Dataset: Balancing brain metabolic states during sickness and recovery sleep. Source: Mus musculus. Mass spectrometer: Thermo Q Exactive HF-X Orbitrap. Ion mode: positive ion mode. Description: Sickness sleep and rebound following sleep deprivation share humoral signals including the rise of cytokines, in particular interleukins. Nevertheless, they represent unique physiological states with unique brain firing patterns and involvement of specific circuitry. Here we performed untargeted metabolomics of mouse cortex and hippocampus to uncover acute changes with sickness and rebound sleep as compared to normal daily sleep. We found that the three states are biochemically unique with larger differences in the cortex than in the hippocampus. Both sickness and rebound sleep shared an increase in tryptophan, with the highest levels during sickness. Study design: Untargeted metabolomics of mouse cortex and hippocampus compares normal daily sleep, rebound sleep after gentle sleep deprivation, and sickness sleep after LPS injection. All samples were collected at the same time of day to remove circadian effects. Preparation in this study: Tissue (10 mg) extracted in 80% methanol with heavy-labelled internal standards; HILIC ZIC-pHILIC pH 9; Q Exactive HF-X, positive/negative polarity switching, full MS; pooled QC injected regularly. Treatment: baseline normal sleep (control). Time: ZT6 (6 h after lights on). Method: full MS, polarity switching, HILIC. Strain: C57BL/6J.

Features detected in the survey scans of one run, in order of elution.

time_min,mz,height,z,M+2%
3.76,212.102,3.5e5,-,-
3.76,234.097,1.9e5,-,-
3.76,125.060,1.3e5,-,-
3.79,212.090,4.4e5,-,-
3.83,159.076,3.1e5,-,-
3.85,391.960,1.5e5,-,-
3.89,419.131,2.9e5,-,-
3.89,241.058,2.9e5,-,-
3.93,135.102,2.7e6,-,-
3.95,171.149,5.6e5,-,-
3.95,212.121,3.1e5,-,-
3.97,122.081,1.3e6,-,-
4.00,112.087,1.7e6,-,-
4.00,140.082,1.1e6,-,-
4.00,110.071,1.0e6,-,-
4.00,137.082,1.0e6,-,-
4.00,123.066,7.6e5,-,-
4.00,179.093,7.5e5,-,-
4.00,84.056,6.7e5,-,-
4.00,97.076,6.1e5,-,-
4.00,165.077,5.4e5,-,-
4.00,126.066,4.8e5,-,-
4.00,136.087,4.6e5,-,-
4.00,149.082,4.4e5,-,-
4.00,152.082,4.4e5,-,-
4.00,156.077,4.1e5,-,-
4.00,167.093,4.1e5,-,-
4.00,155.093,4.0e5,-,-
4.00,128.082,3.3e5,-,-
4.00,163.098,3.2e5,-,-
4.00,141.077,3.2e5,-,-
4.00,154.097,3.1e5,-,-
4.00,170.092,3.1e5,-,-
4.00,191.093,2.9e5,-,-
4.00,142.061,2.9e5,-,-
4.00,117.066,2.7e5,-,-
4.00,202.108,2.6e5,-,-
4.00,176.092,2.5e5,-,-
4.00,180.087,2.2e5,-,-
4.00,206.103,2.2e5,-,-
4.00,145.097,1.5e5,-,-
4.00,100.039,1.5e5,-,-
4.00,130.061,1.3e5,-,-
4.00,183.124,1.3e5,-,-
4.00,180.077,1.3e5,-,-
4.08,268.104,6.1e5,-,-
4.10,332.331,2.5e5,1,-
4.12,172.206,1.7e6,1,-
4.14,136.062,7.0e5,-,-
4.14,320.243,2.4e5,-,-
4.21,289.248,2.8e5,-,-
4.21,447.346,1.2e5,-,-
4.25,101.060,8.0e5,-,-
4.27,202.180,2.2e6,-,-
4.27,98.071,1.3e6,-,-
4.27,140.082,6.4e5,-,-
4.27,123.066,2.9e5,-,-
4.27,179.093,2.8e5,-,-
4.27,165.077,2.7e5,-,-
4.27,170.092,1.5e5,-,-
4.27,201.148,1.3e5,-,-
4.29,135.102,2.6e6,-,-
4.29,86.060,9.8e5,-,-
4.29,258.170,4.8e5,1,-
4.29,212.119,3.4e5,1,-
4.29,276.180,1.9e5,-,-
4.29,184.170,1.5e5,-,-
4.31,212.089,3.9e5,-,-
4.35,199.037,8.8e5,-,-
4.37,212.070,3.5e5,-,-
4.37,420.162,3.1e5,-,-
4.38,461.158,1.5e5,-,-
4.38,140.011,1.5e5,-,-
4.40,135.102,2.6e6,-,-
4.40,212.090,4.8e5,-,-
4.42,71.049,2.8e6,-,-
4.42,258.081,1.2e6,-,-
4.42,123.117,5.0e5,-,-
4.42,257.084,2.8e5,-,-
4.42,339.081,2.4e5,-,-
4.42,488.176,1.7e5,-,-
4.42,401.144,1.4e5,-,-
4.42,680.479,1.2e5,-,-
4.44,254.140,4.0e5,-,-
4.44,237.114,1.9e5,-,-
4.44,376.232,1.5e5,-,-
4.44,253.144,1.4e5,-,-
4.44,263.036,1.4e5,-,-
4.46,137.093,4.5e5,-,-
4.46,218.082,1.5e5,-,-
4.46,349.092,1.4e5,-,-
4.50,135.102,2.8e6,-,-
4.50,152.128,1.6e6,-,-
4.50,82.065,7.4e5,-,-
4.50,97.065,2.2e5,-,-
4.50,119.081,2.1e5,-,-
4.50,326.198,1.5e5,-,-
4.50,96.081,1.4e5,-,-
4.52,137.078,1.2e6,-,-
4.52,281.146,3.8e5,-,-
